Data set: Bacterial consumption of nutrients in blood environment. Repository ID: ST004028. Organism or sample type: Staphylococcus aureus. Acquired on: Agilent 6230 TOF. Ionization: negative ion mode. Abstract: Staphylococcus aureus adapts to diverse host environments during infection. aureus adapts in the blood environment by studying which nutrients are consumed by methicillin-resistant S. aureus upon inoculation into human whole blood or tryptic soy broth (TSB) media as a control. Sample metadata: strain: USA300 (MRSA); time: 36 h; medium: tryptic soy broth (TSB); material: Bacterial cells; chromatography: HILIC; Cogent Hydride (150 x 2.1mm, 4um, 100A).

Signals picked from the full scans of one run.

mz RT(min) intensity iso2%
305.078 3.63 1.2e4 -
961.536 3.63 1.0e4 -
600.261 3.63 9.8e3 -
536.265 3.63 9.2e3 -
500.205 3.63 8.6e3 -
243.064 3.63 6.6e3 -
442.159 3.64 2.8e4 -
341.102 3.64 2.6e4 -
521.221 3.64 2.5e4 -
220.069 3.64 1.5e4 -
394.139 3.64 1.5e4 -
459.206 3.64 8.9e3 -
367.088 3.66 2.6e4 -
273.141 3.66 1.7e4 -
467.202 3.66 1.0e4 -
707.369 3.66 7.6e3 -
342.165 3.68 4.4e4 -
537.265 3.68 3.1e4 -
424.181 3.68 2.8e4 -
235.041 3.68 1.1e4 -
490.244 3.68 1.0e4 -
682.306 3.68 9.4e3 -
817.342 3.68 7.8e3 -
371.130 3.68 7.7e3 -
312.175 3.68 6.8e3 -
401.138 3.68 6.2e3 -
823.553 3.69 3.8e4 18
310.089 3.69 1.3e4 -
557.241 3.69 9.7e3 -
493.223 3.69 9.4e3 -
271.127 3.69 8.8e3 -
396.140 3.69 8.6e3 -
648.330 3.69 8.1e3 -
549.238 3.69 7.5e3 -
312.181 3.69 7.3e3 -
138.890 3.69 6.5e3 -
487.205 3.71 4.3e4 -
315.048 3.71 1.0e4 -
232.941 3.71 1.0e4 -
346.110 3.71 8.4e3 -
378.918 3.71 8.4e3 -
104.953 3.71 7.9e3 -
223.046 3.71 7.4e3 -
386.148 3.71 6.8e3 -
662.334 3.71 6.3e3 -
315.145 3.73 2.0e4 -
357.117 3.73 1.8e4 -
416.215 3.73 1.6e4 -
436.134 3.73 1.5e4 -
496.291 3.73 1.3e4 -
245.107 3.73 1.2e4 -
417.206 3.73 9.1e3 -
753.377 3.73 8.1e3 -
240.083 3.73 7.5e3 -
226.038 3.74 3.3e4 -
406.122 3.74 3.3e4 -
325.113 3.74 3.1e4 -
336.129 3.74 2.7e4 -
334.149 3.74 2.4e4 -
470.193 3.74 2.4e4 -
137.891 3.74 1.8e4 -
239.059 3.74 1.4e4 -
317.115 3.74 1.4e4 -
311.161 3.74 1.4e4 -
763.169 3.74 1.1e4 -
522.220 3.74 1.0e4 -
418.163 3.74 1.0e4 -
423.166 3.74 9.4e3 -
504.230 3.74 8.6e3 -
157.010 3.74 8.5e3 -
883.128 3.74 7.1e3 -
861.143 3.74 6.9e3 -
560.266 3.74 6.7e3 -
576.287 3.74 6.6e3 -
179.054 3.76 4.5e4 -
598.515 3.76 1.9e4 -
375.106 3.76 1.3e4 -
741.189 3.76 1.2e4 -
502.241 3.76 1.2e4 -
623.198 3.76 1.0e4 -
474.193 3.76 9.6e3 -
514.252 3.76 9.5e3 -
694.273 3.76 9.3e3 -
396.148 3.76 8.8e3 -
181.024 3.76 7.0e3 -
343.125 3.78 5.1e4 -
643.212 3.78 2.8e4 -
437.223 3.78 1.8e4 -
451.208 3.78 1.7e4 -
497.298 3.78 1.6e4 -
582.225 3.78 1.4e4 -
427.201 3.78 1.2e4 -
651.211 3.78 1.1e4 -
458.183 3.78 9.7e3 -
532.252 3.78 9.6e3 -
269.127 3.78 9.3e3 -
821.126 3.78 8.2e3 -
272.080 3.78 7.7e3 -
737.434 3.78 7.0e3 -
817.445 3.79 4.4e4 -
